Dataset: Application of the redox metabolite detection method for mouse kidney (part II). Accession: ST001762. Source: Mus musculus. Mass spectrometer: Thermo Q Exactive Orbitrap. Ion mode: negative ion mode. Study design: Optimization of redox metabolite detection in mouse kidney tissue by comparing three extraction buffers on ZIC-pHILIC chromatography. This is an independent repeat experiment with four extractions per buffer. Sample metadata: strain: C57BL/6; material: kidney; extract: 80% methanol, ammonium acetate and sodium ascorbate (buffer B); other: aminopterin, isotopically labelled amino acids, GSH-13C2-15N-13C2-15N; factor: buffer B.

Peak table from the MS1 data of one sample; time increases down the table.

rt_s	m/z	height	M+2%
131	149.097	1.0e5	-
131	125.900	9.7e4	-
131	224.083	8.3e4	-
131	412.117	6.6e4	-
131	266.151	5.9e4	-
131	333.008	5.9e4	-
131	270.080	5.1e4	-
133	270.062	2.2e5	-
133	238.036	1.2e5	-
133	301.158	9.7e4	-
133	201.113	6.2e4	-
133	133.066	5.9e4	-
133	249.171	5.2e4	-
134	242.176	3.3e5	-
134	141.092	2.0e5	-
134	226.181	7.3e4	-
134	361.202	7.2e4	-
134	223.134	6.8e4	-
134	147.030	6.7e4	-
134	139.076	5.2e4	-
134	103.040	5.0e4	-
136	123.902	2.4e5	-
136	347.062	1.3e5	-
136	256.155	1.1e5	-
136	135.045	1.1e5	-
136	122.033	6.5e4	-
136	151.076	6.4e4	-
136	345.207	6.3e4	-
136	72.993	6.1e4	-
136	235.134	5.7e4	-
136	131.071	5.4e4	-
136	229.144	5.3e4	-
136	227.020	4.8e4	-
137	187.007	2.1e5	-
137	341.281	1.8e5	-
137	259.046	1.7e5	-
137	214.108	1.2e5	-
137	187.088	7.4e4	-
137	187.061	7.3e4	-
137	277.156	7.1e4	-
137	850.566	5.7e4	-
137	359.186	5.6e4	-
137	181.087	5.0e4	-
139	186.113	4.2e5	-
139	153.019	3.9e5	-
139	313.119	2.6e5	-
139	398.101	2.1e5	49
139	159.103	1.4e5	-
139	155.071	1.0e5	-
139	199.134	8.5e4	-
139	158.046	8.5e4	-
139	156.006	7.3e4	-
139	855.594	7.2e4	-
139	141.056	5.9e4	-
139	322.087	5.3e4	-
139	320.150	4.8e4	-
140	136.040	3.5e5	-
140	221.037	2.6e5	33
140	170.028	1.1e5	-
140	199.098	1.0e5	-
140	127.040	7.5e4	-
140	246.991	5.1e4	-
140	514.284	5.0e4	-
140	252.043	4.7e4	-
141	262.057	1.8e5	-
141	225.008	5.9e4	-
142	243.171	1.5e5	-
142	111.045	9.8e4	-
142	254.140	9.7e4	-
142	184.098	9.6e4	-
142	188.039	6.8e4	-
142	289.056	6.6e4	-
142	150.002	6.2e4	-
142	239.202	6.1e4	-
142	123.081	5.7e4	-
142	122.025	5.4e4	-
142	107.050	5.3e4	-
142	111.020	4.8e4	-
143	229.035	1.8e5	-
143	214.036	3.6e5	-
143	202.036	2.8e5	-
143	156.030	1.9e5	-
143	184.025	1.2e5	-
143	127.076	1.0e5	-
143	221.155	9.3e4	-
143	238.128	9.1e4	-
143	249.070	8.1e4	-
143	287.041	7.4e4	-
143	243.044	6.1e4	-
143	398.073	5.8e4	-
143	92.022	5.3e4	-
143	244.046	5.1e4	-
143	163.076	5.0e4	-
145	251.086	3.9e5	-
145	142.070	3.4e5	-
145	212.020	2.8e5	-
145	186.059	2.5e5	-
145	228.124	2.1e5	-
145	145.077	1.7e5	-
145	178.051	1.1e5	-
145	254.103	9.9e4	-
145	188.056	9.7e4	-
145	415.234	8.3e4	-
145	360.239	8.0e4	-
145	513.161	8.0e4	-
145	146.025	5.8e4	-
145	88.988	5.1e4	-
145	345.119	5.0e4	-
145	162.893	4.9e4	-
145	220.147	4.7e4	-
146	226.036	1.4e5	-
146	433.208	7.0e4	-
146	231.081	6.5e4	-
146	415.197	5.2e4	-
146	255.160	3.5e5	-
146	242.140	3.0e5	-
146	333.046	2.4e5	-
146	187.025	1.8e5	-
146	193.035	1.8e5	-
146	525.161	1.7e5	-
146	227.165	1.7e5	-
146	116.080	1.6e5	-
146	298.057	1.4e5	-
146	185.118	1.4e5	-
146	169.087	1.1e5	-
146	199.025	9.4e4	-
146	185.082	9.4e4	-
146	874.678	8.9e4	-
146	194.082	8.5e4	-
146	301.157	7.8e4	-
146	515.679	7.8e4	-
146	179.065	7.6e4	-
146	378.242	7.5e4	-
146	159.030	7.5e4	-
146	419.617	7.5e4	-
146	234.697	7.3e4	-
146	125.061	6.3e4	-
146	74.991	6.3e4	-
146	436.078	6.1e4	-
146	167.071	6.1e4	-
146	286.057	5.9e4	-
146	407.083	5.9e4	-
146	537.664	5.8e4	-
146	407.281	5.7e4	-
146	376.180	5.4e4	-
146	363.218	5.3e4	-
147	241.035	3.4e5	-
147	229.156	2.4e5	-
147	303.036	2.3e5	-
147	401.218	1.3e5	-
147	513.665	1.1e5	-
148	171.103	4.4e5	-
148	293.051	3.2e5	-
148	99.009	3.0e5	-
148	202.108	2.5e5	-
148	214.108	2.2e5	-
148	392.101	2.1e5	-
148	178.966	2.1e5	-
148	182.046	2.0e5	-
148	149.061	2.0e5	-
148	206.082	1.9e5	-
148	501.665	1.9e5	-
148	399.086	1.8e5	36
148	183.103	1.5e5	-
148	236.093	1.4e5	-
148	412.117	1.2e5	-
148	196.025	1.2e5	-
148	234.062	1.2e5	-
148	381.124	1.1e5	-
148	241.144	1.0e5	-
148	514.672	9.7e4	-
148	127.113	9.6e4	-
148	238.072	9.5e4	-
148	384.596	9.2e4	-
148	262.039	8.7e4	-
148	187.097	8.1e4	-
148	160.949	7.8e4	-
148	193.025	7.7e4	-
148	322.778	7.7e4	-
148	314.106	7.1e4	-
148	381.542	7.0e4	-
148	382.551	6.2e4	-
148	257.030	6.2e4	-
148	347.135	6.1e4	-
148	500.657	6.0e4	-
148	94.984	5.9e4	-
148	267.160	5.5e4	-
148	487.649	5.4e4	-
148	273.170	5.2e4	-
148	241.108	4.7e4	-
149	283.049	1.3e5	-
149	264.043	4.7e4	-
149	276.165	2.8e5	-
149	273.025	9.3e4	-
149	194.576	9.0e4	-
149	125.900	7.1e4	-
149	231.587	7.0e4	-
149	486.641	6.7e4	-
149	824.548	5.5e4	-
151	113.061	9.6e4	-
